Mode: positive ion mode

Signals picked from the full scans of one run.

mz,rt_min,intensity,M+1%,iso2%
438.381,14.33,1.2e2,-,-
484.368,14.33,7.6e1,-,-
452.398,14.34,1.2e2,-,-
476.412,14.34,5.0e1,-,-
421.339,14.34,4.5e1,-,-
408.351,14.35,6.4e1,-,-
653.233,14.36,9.8e1,-,-
465.394,14.36,5.4e1,-,-
512.394,14.36,4.8e1,-,-
490.422,14.37,5.2e1,-,-
436.379,14.37,4.9e1,-,-
614.455,14.39,1.2e2,-,-
478.429,14.39,5.9e1,-,-
654.233,14.39,5.5e1,-,-
355.274,14.39,4.4e1,-,-
746.534,14.40,5.7e1,-,-
522.474,14.40,4.4e1,-,-
487.336,14.40,4.3e1,-,-
488.398,14.41,5.1e1,-,-
542.412,14.41,4.5e1,45,-
439.390,14.42,4.2e1,-,-
452.400,14.43,1.1e2,-,-
538.514,14.43,4.6e1,-,-
426.389,14.43,4.3e1,-,-
654.239,14.44,5.8e1,-,-
498.380,14.44,5.6e1,-,-
462.392,14.44,5.5e1,-,-
571.439,14.44,4.6e1,-,-
659.488,14.44,4.5e1,-,-
367.177,14.44,7.4e1,-,-
490.417,14.44,6.2e1,-,-
335.270,14.44,4.9e1,-,-
536.500,14.44,4.2e1,-,-
496.422,14.46,6.9e1,-,-
529.407,14.46,4.4e1,-,-
485.378,14.47,5.0e1,-,-
367.181,14.48,6.7e1,-,-
141.984,14.48,6.1e1,-,-
527.414,14.48,5.1e1,-,-
436.371,14.48,4.6e1,-,-
657.253,14.49,7.8e1,-,-
410.339,14.49,7.1e1,-,-
504.439,14.49,5.5e1,-,-
538.504,14.49,4.2e1,-,-
443.320,14.49,4.2e1,-,-
484.371,14.50,8.8e1,-,-
542.413,14.50,4.7e1,-,-
638.252,14.50,4.5e1,-,-
508.456,14.51,4.2e1,-,-
257.262,14.52,1.2e2,-,-
639.255,14.52,1.2e2,-,-
454.397,14.52,1.2e2,-,-
182.961,14.52,1.0e2,-,-
141.982,14.52,7.5e1,-,-
657.261,14.52,7.1e1,-,-
423.337,14.52,4.7e1,-,-
284.905,14.52,4.6e1,-,-
422.359,14.52,4.4e1,-,-
438.374,14.53,1.1e2,-,-
243.879,14.53,7.5e1,-,-
584.464,14.53,4.9e1,-,-
440.403,14.54,7.3e1,-,-
408.347,14.54,6.6e1,-,-
518.450,14.54,4.5e1,-,-
572.438,14.55,6.4e1,-,-
396.323,14.55,5.8e1,-,-
534.475,14.55,4.3e1,-,-
223.985,14.55,8.4e1,-,-
450.392,14.55,6.5e1,-,-
462.395,14.56,5.2e1,-,-
498.384,14.57,6.7e1,-,-
408.353,14.57,5.7e1,-,-
518.456,14.57,4.9e1,-,-
538.515,14.57,4.5e1,-,-
367.176,14.59,6.0e1,-,-
536.489,14.59,5.2e1,-,-
223.987,14.60,7.9e1,-,-
640.262,14.60,7.6e1,-,-
780.228,14.60,5.2e1,-,-
616.429,14.60,4.7e1,-,-
600.453,14.60,4.4e1,-,-
636.271,14.61,8.9e1,-,-
540.427,14.61,5.3e1,-,-
538.505,14.61,4.9e1,-,-
518.447,14.62,6.6e1,-,-
366.307,14.62,5.5e1,-,-
696.317,14.62,5.1e1,-,-
454.354,14.62,4.7e1,-,-
422.364,14.62,4.5e1,-,-
468.359,14.62,4.3e1,-,-
659.263,14.63,5.8e1,-,-
142.992,14.63,4.2e1,-,-
528.399,14.64,9.5e1,-,-
141.984,14.64,7.1e1,-,-
738.369,14.64,6.2e1,-,-
465.403,14.64,5.8e1,-,-
394.338,14.64,4.4e1,-,-
367.616,14.64,4.4e1,51,-
494.452,14.65,8.4e1,-,-
724.346,14.65,6.3e1,-,-
524.482,14.65,5.2e1,-,-
396.327,14.65,4.8e1,-,-
388.130,14.66,4.9e1,-,-
566.544,14.66,4.7e1,-,-
485.373,14.66,4.5e1,-,-
540.417,14.66,4.9e1,-,-
335.266,14.66,4.6e1,-,-
615.446,14.67,6.2e1,-,-
426.388,14.67,4.8e1,-,-
546.473,14.67,4.4e1,-,-
558.478,14.67,4.3e1,-,-
140.992,14.68,7.9e1,-,-
518.455,14.68,7.6e1,-,-
476.410,14.68,7.3e1,-,-
542.411,14.68,5.8e1,-,-
530.443,14.68,5.8e1,-,-
502.420,14.68,5.5e1,-,-
570.431,14.69,9.4e1,-,-
721.343,14.69,9.1e1,51,-
522.479,14.69,6.5e1,-,-
439.388,14.69,4.6e1,-,-
668.325,14.69,4.6e1,-,-
468.426,14.70,1.2e2,-,-
656.285,14.70,6.5e1,-,-
505.437,14.70,4.2e1,-,-
780.218,14.71,6.0e1,-,-
571.448,14.71,4.8e1,-,-
560.494,14.71,4.5e1,-,-
257.264,14.71,7.8e1,-,-
508.464,14.71,7.7e1,54,-
408.348,14.71,5.7e1,-,-
628.476,14.71,5.6e1,-,-
620.579,14.71,4.6e1,-,-
452.400,14.72,1.3e2,44,-
335.271,14.72,5.2e1,-,-
388.125,14.72,5.1e1,-,-
507.461,14.72,4.9e1,-,-
144.983,14.72,4.2e1,-,-
658.491,14.73,8.5e1,-,-
284.903,14.73,5.4e1,-,-
588.510,14.73,5.2e1,-,-
590.543,14.73,4.5e1,-,-
354.321,14.74,6.5e1,-,-
450.385,14.74,6.0e1,-,-
516.432,14.74,6.0e1,-,-
570.443,14.75,1.1e2,-,-
467.419,14.75,6.4e1,-,-
335.266,14.75,5.3e1,-,-
223.985,14.76,8.4e1,-,-
476.402,14.76,7.8e1,-,-
479.416,14.76,6.1e1,-,-
604.547,14.76,4.5e1,-,-
556.437,14.77,7.1e1,-,-
532.460,14.77,6.5e1,-,-
436.367,14.77,4.8e1,-,-
572.443,14.77,8.4e1,-,-
352.169,14.77,8.2e1,-,-
410.341,14.77,7.7e1,-,-
550.514,14.77,6.6e1,-,-
584.456,14.77,6.2e1,-,-
538.506,14.77,6.0e1,-,-
465.407,14.77,6.0e1,-,-
536.489,14.77,5.9e1,57,-
560.484,14.77,5.1e1,-,-
379.296,14.77,4.9e1,-,-
426.396,14.77,4.7e1,-,-
540.526,14.77,4.3e1,-,-
468.433,14.78,1.2e2,40,-
548.498,14.78,5.4e1,-,-
552.525,14.79,6.7e1,-,-
474.393,14.79,4.8e1,-,-
477.400,14.79,4.3e1,-,-
504.440,14.80,8.6e1,-,-
544.469,14.80,6.0e1,-,-
608.584,14.80,4.6e1,57,-
265.246,14.81,1.5e2,26,-
243.882,14.81,7.8e1,-,-
481.441,14.81,6.5e1,-,-
384.193,14.81,5.0e1,-,-
571.455,14.81,4.9e1,-,-
659.487,14.81,4.4e1,-,-
520.462,14.82,9.8e1,-,-
560.495,14.82,5.6e1,-,-
462.391,14.82,5.3e1,-,-
338.192,14.82,5.3e1,-,-
582.560,14.82,4.8e1,-,-
588.518,14.83,4.4e1,-,-
380.321,14.83,4.2e1,-,-
496.462,14.84,8.6e1,-,-
479.428,14.84,6.7e1,-,-
423.335,14.84,6.2e1,-,-
247.235,14.84,4.8e1,-,-
439.389,14.84,4.2e1,-,-
526.416,14.85,1.1e2,-,-
438.379,14.85,1.1e2,-,-
282.683,14.85,6.8e1,-,-
282.757,14.85,4.6e1,-,-
564.526,14.86,1.1e2,-,-
550.503,14.86,8.0e1,-,-
540.427,14.86,7.0e1,-,-
